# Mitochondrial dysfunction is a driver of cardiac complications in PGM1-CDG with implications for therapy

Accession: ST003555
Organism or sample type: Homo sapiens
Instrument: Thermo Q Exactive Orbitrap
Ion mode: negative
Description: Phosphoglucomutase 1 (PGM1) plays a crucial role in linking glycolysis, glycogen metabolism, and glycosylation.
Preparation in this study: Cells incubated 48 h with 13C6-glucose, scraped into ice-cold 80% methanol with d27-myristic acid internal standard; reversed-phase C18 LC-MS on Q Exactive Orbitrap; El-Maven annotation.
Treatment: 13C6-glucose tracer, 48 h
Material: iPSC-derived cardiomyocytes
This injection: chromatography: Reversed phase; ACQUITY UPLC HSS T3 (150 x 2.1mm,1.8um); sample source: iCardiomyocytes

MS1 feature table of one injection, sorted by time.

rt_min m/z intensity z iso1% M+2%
32.16 558.402 4.4e5 - - -
32.17 130.944 1.2e7 1 1 -
32.17 587.508 7.7e6 1 37 7
32.17 511.474 7.1e6 1 33 6
32.17 601.524 2.3e6 - - -
32.17 337.235 1.9e6 1 19 -
32.17 701.593 1.2e6 1 53 12
32.17 301.238 9.1e5 1 18 -
32.17 381.259 6.9e5 - - -
32.18 315.253 1.3e6 1 21 -
32.18 212.081 5.6e5 - - -
32.19 719.593 4.4e5 1 56 -
32.21 602.527 9.6e5 1 20 -
32.21 539.371 5.8e5 1 31 -
32.22 499.331 8.7e5 1 32 33
32.22 526.459 8.2e5 1 29 -
32.25 523.376 1.5e6 1 29 -
32.25 112.052 7.6e5 - - -
32.26 532.386 1.1e6 1 33 -
32.26 425.338 8.6e5 1 27 -
32.28 172.966 4.4e5 - - -
32.29 326.269 8.5e5 1 23 -
32.29 212.070 4.9e5 - - -
32.30 257.239 2.0e6 1 6 -
32.32 212.070 5.1e5 - - -
32.34 432.385 1.0e6 1 36 -
32.34 305.248 7.6e5 1 22 -
32.34 346.286 7.1e5 - - -
32.34 885.546 4.7e5 1 56 29
32.37 346.286 7.3e5 - - -
32.39 433.357 6.4e5 1 30 -
32.40 568.507 4.8e5 1 33 -
32.42 311.295 7.1e5 1 24 -
32.43 531.475 6.6e5 1 31 -
32.44 89.024 2.8e6 - - -
32.44 75.009 2.2e6 - - -
32.44 105.019 8.0e5 - - -
32.45 254.371 3.3e6 - - -
32.45 339.301 8.4e5 1 21 -
32.45 75.009 8.0e5 - - -
32.45 417.333 6.8e5 - - -
32.51 299.270 8.2e5 1 17 -
32.51 536.444 6.6e5 1 34 -
32.51 325.322 6.3e5 1 21 -
32.51 469.438 5.6e5 1 29 -
32.51 212.080 4.6e5 - - -
32.52 457.401 9.9e6 1 27 5
32.52 469.401 2.0e6 1 30 -
32.52 613.524 8.4e5 1 43 -
32.52 473.396 5.3e5 - - -
32.54 75.009 8.2e5 - - -
32.55 254.371 3.3e6 - - -
32.55 401.338 2.1e6 1 22 -
32.55 341.316 1.4e6 1 20 -
32.56 130.944 9.4e6 1 1 -
32.56 346.286 9.1e5 - - -
32.58 438.359 4.0e6 1 27 5
32.58 378.337 1.3e6 1 28 -
32.58 463.328 1.1e6 1 25 -
32.59 212.070 5.0e5 - - -
32.59 389.290 4.4e5 1 29 -
32.60 534.465 1.1e6 1 35 -
32.62 455.422 1.1e6 1 33 -
32.62 487.376 7.1e5 - - -
32.64 353.316 4.7e6 1 22 2
32.64 394.332 7.7e5 1 30 -
32.64 329.199 6.7e5 1 24 -
32.65 115.921 1.5e7 - - -
32.65 346.286 1.0e6 - - -
32.65 454.354 7.8e5 1 23 -
32.66 415.306 1.6e6 1 28 -
32.71 254.371 3.2e6 - - -
32.71 492.406 8.8e5 1 33 -
32.74 537.391 4.1e6 1 32 -
32.75 553.386 2.3e6 1 31 5
32.75 513.347 1.4e6 - - -
32.75 539.371 5.1e5 1 28 -
32.75 515.344 4.9e5 - - -
32.76 455.385 3.9e6 1 30 3
32.76 506.379 1.3e6 - - -
32.77 395.364 4.7e6 1 27 3
32.77 431.341 8.2e5 1 26 37
32.80 254.371 3.0e6 - - -
32.86 526.459 1.4e6 1 34 -
32.86 346.286 1.0e6 - - -
32.87 212.080 4.5e5 - - -
32.88 465.406 4.7e5 1 30 -
32.89 269.248 1.9e6 1 19 -
32.91 424.390 7.8e5 - - -
32.93 335.270 9.6e5 1 24 -
32.93 212.070 4.9e5 - - -
32.93 466.438 4.6e5 1 35 -
32.94 279.244 8.1e5 - - -
32.96 457.365 5.8e5 - - -
32.98 115.921 1.4e7 - - -
33.00 469.365 6.0e5 - - -
33.04 210.150 5.0e6 - - -
33.05 130.944 9.8e6 - - -
33.06 87.045 1.5e7 - - -
33.07 212.080 5.1e5 - - -
33.08 254.371 2.8e6 - - -
33.08 346.286 1.2e6 - - -
33.11 115.921 1.6e7 - - -
33.12 815.484 5.9e5 1 47 16
33.13 469.438 1.4e6 1 31 -
33.15 212.080 4.4e5 - - -
33.17 697.438 5.7e5 - - -
33.19 471.381 7.3e5 1 25 -
33.19 411.359 5.1e5 1 26 -
33.20 123.012 9.6e5 - - -
33.21 115.921 1.6e7 - - -
33.22 158.119 6.3e6 - - -
33.22 210.150 5.2e6 - - -
33.22 156.013 3.2e6 - - -
33.22 254.371 2.9e6 - - -
33.22 75.009 8.7e5 - - -
33.28 468.454 1.1e6 - - -
33.30 140.108 4.3e5 - - -
33.31 115.921 1.6e7 - - -
33.31 529.479 9.8e5 - - -
33.33 346.286 1.2e6 - - -
33.34 115.921 1.5e7 - - -
33.36 405.304 1.1e7 - - -
33.36 505.375 5.1e6 - - -
33.36 528.475 3.1e6 - - -
33.36 215.074 4.3e5 - - -
33.37 429.370 1.4e6 1 29 -
33.39 115.921 1.4e7 - - -
33.39 369.348 4.5e5 1 22 -
33.40 75.009 8.6e5 - - -
33.42 492.406 8.3e5 1 37 -
33.43 346.286 1.1e6 - - -
33.43 212.080 4.8e5 - - -
33.44 130.944 9.2e6 - - -
33.46 346.285 1.1e6 - - -
33.47 705.552 6.2e5 - - -
33.50 453.389 9.9e5 1 14 -
33.52 345.282 6.1e6 - - -
33.52 392.364 2.2e6 1 28 -
33.52 114.092 1.6e6 - - -
33.52 445.354 1.5e6 - - -
33.53 452.386 3.7e6 - - -
33.53 75.009 7.6e5 - - -
33.55 406.308 2.4e6 1 9 -
33.55 509.433 5.7e5 - - -
33.57 75.009 1.2e6 - - -
33.58 212.080 4.6e5 - - -
33.60 373.295 5.5e5 1 25 -
33.63 346.285 1.1e6 - - -
33.64 377.272 8.8e5 - - -
33.67 841.499 6.2e5 - - -
33.71 570.522 4.4e5 1 38 -
33.72 346.286 9.2e5 - - -
33.73 817.500 1.2e6 1 53 14
33.73 396.218 5.1e5 1 33 -
33.77 564.475 6.1e5 - - -
33.78 283.272 5.2e5 - - -
33.79 793.500 8.8e5 1 55 -
33.80 615.539 2.2e6 1 39 -
33.80 629.555 7.9e5 1 43 -
33.80 729.624 5.1e5 1 49 -
33.81 365.267 1.4e6 - - -
33.81 567.536 1.2e6 1 36 10
33.81 214.082 4.5e5 - - -
33.82 329.269 4.6e5 - - -
33.83 130.944 1.0e7 - - -
33.85 346.285 7.9e5 - - -
33.86 214.071 3.4e6 - - -
33.86 212.070 5.2e5 - - -
33.89 212.080 4.6e5 - - -
33.91 141.017 8.5e6 - - -
33.91 242.176 5.0e5 - - -
33.92 75.009 8.0e5 - - -
33.92 212.070 5.7e5 - - -
33.93 408.348 6.8e5 1 31 -
33.96 453.370 5.1e5 1 23 -
34.00 542.454 4.7e5 1 36 -
34.02 346.286 5.3e5 - - -
34.03 141.017 1.2e7 - - -
34.09 87.009 2.1e6 - - -
34.12 130.944 9.1e6 - - -
34.20 158.119 6.8e6 - - -
34.20 75.009 6.8e5 - - -
34.20 212.080 5.4e5 - - -
34.21 594.486 5.7e5 1 43 -
34.23 145.014 8.6e5 - - -
34.24 226.145 8.5e6 - - -
34.24 236.971 8.4e5 - - -
34.25 254.371 2.7e6 - - -
34.26 578.491 2.4e6 1 40 -
34.26 75.009 7.2e5 - - -
34.30 234.976 2.2e6 - - -
34.30 96.960 1.3e6 - - -
34.30 94.981 4.5e5 - - -
34.31 87.045 1.5e7 - - -
34.33 254.371 2.6e6 - - -
34.38 134.047 7.8e5 - - -
34.39 308.147 8.4e5 - - -
34.40 223.020 6.2e6 - - -
34.41 254.371 3.0e6 - - -
